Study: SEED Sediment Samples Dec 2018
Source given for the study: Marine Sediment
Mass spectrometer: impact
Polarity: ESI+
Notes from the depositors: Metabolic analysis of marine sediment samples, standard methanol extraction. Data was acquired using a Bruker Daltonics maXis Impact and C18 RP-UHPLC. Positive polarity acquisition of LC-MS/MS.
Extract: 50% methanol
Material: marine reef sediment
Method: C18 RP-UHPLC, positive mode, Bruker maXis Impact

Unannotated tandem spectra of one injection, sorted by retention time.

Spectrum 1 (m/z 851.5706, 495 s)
283.2628	1
284.2662	1
659.2863	1
851.5704	100

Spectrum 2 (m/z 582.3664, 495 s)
133.0853	2
309.2779	11
310.2816	4
354.0796	1
558.0131	2
579.3500	2
582.3643	100

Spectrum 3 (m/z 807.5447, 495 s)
283.2603	1
284.2667	1
807.5442	100

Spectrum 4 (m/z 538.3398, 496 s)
89.0606	1
133.0848	1
309.2780	11
310.2820	2
393.2145	1
538.3393	100

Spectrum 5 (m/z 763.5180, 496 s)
763.5181	100

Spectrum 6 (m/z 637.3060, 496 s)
147.1173	5
239.0464	5
337.0236	29
393.0869	39
394.0887	7
469.1186	7
525.1812	34
526.1835	9
581.2422	100
582.2452	32
583.2487	8
637.3057	24

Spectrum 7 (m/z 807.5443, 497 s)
283.2633	1
284.2653	1
307.2640	1
311.2972	1
516.8231	1
538.8427	1
774.4714	1
807.5440	100

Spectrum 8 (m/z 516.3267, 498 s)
95.0846	1
135.1123	1
257.2716	1
309.2786	12
310.2805	3
311.2857	1
349.1866	1
513.3309	1
516.3259	100

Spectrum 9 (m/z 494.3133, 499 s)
309.2764	8
310.2818	3
494.3138	100

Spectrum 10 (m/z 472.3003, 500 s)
89.0574	6
95.0839	5
309.2765	17
310.2862	8
354.0704	4
472.3001	100

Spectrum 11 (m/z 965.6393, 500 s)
133.0838	2
635.3219	2
796.4963	2
834.5601	3
877.5909	5
878.5837	4
965.6395	100

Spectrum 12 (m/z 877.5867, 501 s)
309.2784	1
310.2805	1
877.5868	100

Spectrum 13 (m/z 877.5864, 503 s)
309.2746	2
745.5102	10
789.5291	5
790.5340	5
875.5706	3
877.5877	100

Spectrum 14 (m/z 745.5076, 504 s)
310.2810	1
745.5079	100

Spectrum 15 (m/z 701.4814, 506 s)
701.4809	100

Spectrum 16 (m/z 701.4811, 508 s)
89.0591	1
307.2610	2
308.2658	1
699.4485	1
701.4820	100

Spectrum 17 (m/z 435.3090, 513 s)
435.3083	100

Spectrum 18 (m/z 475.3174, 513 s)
120.9652	23
153.0894	5
171.0971	25
251.0646	100
252.0708	10
363.1905	28
364.1917	5
475.3153	19

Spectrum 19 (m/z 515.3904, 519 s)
80.9496	2
184.8905	2
223.0891	2
256.2615	17
257.2669	3
283.2658	14
284.2692	3
512.5051	8
513.5041	6
515.3919	100

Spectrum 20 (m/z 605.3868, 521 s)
89.0601	2
311.2942	10
312.2971	3
605.3867	100

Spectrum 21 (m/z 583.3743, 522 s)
311.2948	10
312.3003	2
558.0186	5
583.3737	100

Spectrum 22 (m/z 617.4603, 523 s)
289.9443	9
331.9550	13
351.9615	6
373.9638	5
393.9709	19
395.9714	5
413.9771	13
415.9738	12
455.9884	17
475.9940	17
477.9894	42
540.0066	91
558.0154	33
617.4605	100

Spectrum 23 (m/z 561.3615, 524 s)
184.8886	2
311.2943	9
312.2986	2
559.1273	4
559.5207	2
561.3617	100

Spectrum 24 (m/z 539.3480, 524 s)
256.2587	2
282.2759	2
283.2624	2
284.2917	2
311.2927	15
312.2968	3
355.0677	1
356.0691	1
396.1000	1
537.3751	1
539.3475	100

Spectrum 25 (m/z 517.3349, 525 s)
89.0590	2
242.8445	1
311.2952	13
312.2969	5
517.3334	100

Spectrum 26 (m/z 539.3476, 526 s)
184.8869	5
223.0631	4
256.2635	16
257.2690	5
282.2805	5
283.2683	9
284.2931	4
285.0108	4
285.2977	4
311.2954	21
539.3467	100

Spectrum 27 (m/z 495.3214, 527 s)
184.8890	3
311.2958	14
493.3145	3
495.3203	100

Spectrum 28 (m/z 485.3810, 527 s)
95.0855	4
184.8851	5
200.2001	6
228.2318	22
256.2702	4
265.0772	5
283.2645	8
311.2931	25
485.3798	100

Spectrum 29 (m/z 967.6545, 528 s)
284.8105	1
307.2632	1
312.2943	2
965.6273	1
967.6549	100

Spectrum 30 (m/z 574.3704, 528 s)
81.0699	2
337.3080	3
338.3263	2
572.0214	2
574.3677	100

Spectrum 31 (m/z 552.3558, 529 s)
89.0587	2
109.0995	1
132.9862	2
293.2864	1
337.3080	6
338.3153	2
355.0768	1
550.6262	11
552.3549	100

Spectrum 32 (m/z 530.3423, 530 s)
80.9477	2
184.8868	4
242.8438	2
337.3108	7
530.3409	100

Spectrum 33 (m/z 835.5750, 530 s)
311.2923	1
312.2995	1
833.5612	3
835.5759	100

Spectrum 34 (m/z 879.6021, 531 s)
307.2576	1
308.2640	2
311.2919	1
312.2999	2
877.5807	2
879.6021	100

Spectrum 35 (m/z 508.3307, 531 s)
80.9467	5
124.0795	3
184.8886	4
256.2648	10
283.2634	11
337.3148	4
508.3276	100

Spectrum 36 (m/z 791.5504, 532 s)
312.2984	1
789.5344	3
791.5503	100

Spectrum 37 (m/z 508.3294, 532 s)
256.2663	23
283.2626	25
508.3287	100

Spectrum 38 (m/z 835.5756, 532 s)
109.1019	2
133.0840	3
307.2607	2
833.5485	2
835.5750	100

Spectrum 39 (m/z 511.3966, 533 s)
184.8896	3
229.2343	2
256.2613	11
283.2621	12
284.2625	3
508.3267	5
508.8282	3
509.3333	2
511.3972	100

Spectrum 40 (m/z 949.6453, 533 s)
89.0601	1
337.3136	1
338.3156	1
748.5264	1
791.5447	2
947.5974	1
949.6445	100

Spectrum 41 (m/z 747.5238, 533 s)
312.2955	1
745.5011	1
747.5242	100

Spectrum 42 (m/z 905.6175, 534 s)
337.3123	1
747.5229	1
905.6190	100

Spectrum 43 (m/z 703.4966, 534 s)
703.4970	100

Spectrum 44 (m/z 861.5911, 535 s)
337.3042	1
861.5915	100

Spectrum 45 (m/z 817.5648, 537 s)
133.0828	1
307.2647	1
337.3086	1
339.3108	1
815.5421	1
817.5647	100

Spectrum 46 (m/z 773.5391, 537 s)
337.3116	1
773.5388	100

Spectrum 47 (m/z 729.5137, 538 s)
307.2604	1
729.5133	100

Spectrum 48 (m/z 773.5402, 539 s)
133.0788	1
284.8116	1
307.2641	2
754.8030	1
773.5387	100

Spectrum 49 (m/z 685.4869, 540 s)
307.2565	1
353.2770	1
685.4863	100

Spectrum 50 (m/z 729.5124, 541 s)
184.8910	5
284.8149	5
307.2643	6
685.4318	5
686.4464	5
729.5120	100

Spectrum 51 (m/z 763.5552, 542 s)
133.0875	2
147.1176	2
307.2643	3
308.2719	2
761.5527	2
763.5552	100

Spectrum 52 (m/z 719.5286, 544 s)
89.0622	1
123.1149	1
162.9104	1
307.2635	1
337.3078	1
719.5280	100

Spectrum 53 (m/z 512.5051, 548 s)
228.2318	5
255.2322	4
256.2627	100
257.2651	16
258.1813	4
274.2747	7
283.2646	79
284.2653	8
284.2968	5
311.2965	5
510.3456	15
510.8443	10
512.5056	70

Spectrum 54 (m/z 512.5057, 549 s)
198.1855	4
228.2280	5
256.2628	100
257.2668	22
258.1828	6
274.2708	9
283.2635	82
284.2678	22
311.2970	4
512.5050	96

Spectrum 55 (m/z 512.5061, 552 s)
228.2319	8
256.2639	99
257.2659	15
274.2733	10
283.2646	100
284.2663	20
311.2927	5
512.5051	98

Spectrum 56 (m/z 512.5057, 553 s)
88.0760	5
228.2320	9
256.2643	95
257.2672	24
274.2759	11
283.2645	100
284.2685	20
311.2968	12
512.5067	87

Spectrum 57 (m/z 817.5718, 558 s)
199.1668	1
200.1727	1
284.8196	1
307.2680	1
762.8302	1
817.5705	100

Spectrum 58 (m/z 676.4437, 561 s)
80.9504	2
184.8903	5
227.2010	13
284.8208	4
285.8188	3
674.7626	4
676.4423	100

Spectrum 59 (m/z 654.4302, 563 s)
89.0579	1
184.8892	3
227.2021	16
228.2022	3
284.8118	2
307.2652	3
654.4302	100

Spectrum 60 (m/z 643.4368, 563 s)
227.2019	100
228.2065	11
497.3427	4
641.4176	17
641.7471	13
643.4300	6

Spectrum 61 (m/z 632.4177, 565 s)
82.9457	1
227.2015	13
228.2037	2
307.2580	1
453.2883	1
632.4152	100

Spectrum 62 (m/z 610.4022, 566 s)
89.0604	1
162.9076	1
184.1759	1
184.8884	1
227.2029	13
228.2036	2
283.2612	1
284.8126	1
333.1902	1
497.3539	1
610.4016	100

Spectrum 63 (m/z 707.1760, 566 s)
223.0656	3
224.0668	2
281.0551	2
283.0496	2
299.0684	2
300.0653	2
342.0226	2
343.0197	3
355.0689	3
356.0743	3
357.0748	5
358.0674	2
610.3962	2
707.1740	100

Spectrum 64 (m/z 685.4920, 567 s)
149.0434	2
223.0649	5
225.0447	3
267.0021	4
281.0529	2
285.0154	3
299.0646	2
341.0205	3
355.0714	10
356.0718	4
359.0325	6
371.1066	2
429.0870	4
685.4919	100

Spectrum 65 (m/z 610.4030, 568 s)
162.9074	2
184.8964	1
209.0784	1
223.0663	2
227.2016	18
228.2017	1
266.9997	1
283.2699	2
299.0591	1
355.0686	2
371.1014	3
610.4024	100

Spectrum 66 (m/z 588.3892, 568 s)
227.2010	13
228.2077	1
558.0208	1
586.0570	1
588.3885	100

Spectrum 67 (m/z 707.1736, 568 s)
177.1145	4
184.8895	2
281.0527	3
285.0051	2
301.0659	2
307.2662	9
339.3273	4
356.0718	3
357.0665	5
431.0966	2
543.2429	3
588.3875	7
588.8909	8
707.1716	100

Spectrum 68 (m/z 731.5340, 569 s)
184.8909	9
284.8163	14
285.8147	8
307.2658	22
588.3877	9
588.8825	15
729.5160	9
731.5338	100

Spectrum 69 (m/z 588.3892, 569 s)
95.0878	1
184.8908	1
227.2016	10
228.2066	2
558.0209	3
588.3882	100

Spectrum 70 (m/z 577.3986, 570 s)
227.2016	100
228.2054	12
575.3818	9

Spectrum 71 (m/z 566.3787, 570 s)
227.2016	10
228.2076	1
284.2944	1
311.2945	1
312.3321	1
566.3746	100

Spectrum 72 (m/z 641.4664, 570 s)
90.9762	3
162.9078	4
283.2678	6
284.8132	3
641.4661	100

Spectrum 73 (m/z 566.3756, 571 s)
227.2020	7
228.2043	1
284.2979	1
311.2978	1
566.3750	100

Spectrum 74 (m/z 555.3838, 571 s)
227.2015	100
228.2051	19

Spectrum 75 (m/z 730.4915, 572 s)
140.0666	2
184.8910	3
284.8124	2
307.2643	9
308.2715	3
566.3742	2
569.3124	2
581.3652	19
581.8640	10
686.4417	3
730.4885	100

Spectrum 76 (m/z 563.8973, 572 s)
183.1774	11
184.8891	21
227.2016	100
228.2022	20
282.2790	14
284.8128	11
310.3122	40
311.2963	12

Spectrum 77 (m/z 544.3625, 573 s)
210.1856	1
227.2007	5
228.2040	1
444.2683	1
541.5404	1
544.3615	100

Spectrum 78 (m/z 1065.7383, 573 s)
227.2029	4
228.2052	1
1061.7777	1
1065.7357	100

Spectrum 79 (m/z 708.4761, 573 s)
133.0851	3
177.1134	3
242.8504	3
284.8140	4
307.2650	9
308.2746	4
357.0649	3
497.3541	4
541.3754	4
544.3626	3
559.3517	6
559.8468	3
706.1475	3
708.4738	100

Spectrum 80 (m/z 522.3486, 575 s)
109.1021	3
184.8896	1
190.9016	3
216.0380	2
227.2022	14
522.3488	100

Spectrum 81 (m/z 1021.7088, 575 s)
227.2005	3
228.2066	1
1017.7615	1
1021.7103	100

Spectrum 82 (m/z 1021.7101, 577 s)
227.1970	5
228.2042	5
229.2005	3
285.8161	3
307.2568	3
1021.7069	100

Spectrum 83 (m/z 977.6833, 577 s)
227.2021	3
228.2059	1
977.6832	100

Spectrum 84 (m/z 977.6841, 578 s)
227.2019	3
228.2048	2
977.6836	100

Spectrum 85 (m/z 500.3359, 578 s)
162.9056	11
184.8905	7
227.1999	9
284.8125	11
285.8215	6
332.0970	8
498.4033	6
500.3346	100

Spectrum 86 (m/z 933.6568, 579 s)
227.2014	2
228.2049	1
933.6570	100

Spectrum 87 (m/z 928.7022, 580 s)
227.2017	100
228.2048	15
928.7026	13

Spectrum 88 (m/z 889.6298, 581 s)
227.2017	2
228.2052	1
889.6301	100

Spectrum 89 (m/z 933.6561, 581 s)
227.2008	4
228.2062	2
229.2082	1
307.2651	1
853.5677	1
933.6577	100

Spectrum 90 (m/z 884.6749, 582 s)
227.2018	100
228.2052	16
884.6722	12

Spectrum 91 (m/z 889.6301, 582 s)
227.2013	2
228.2042	1
889.6303	100
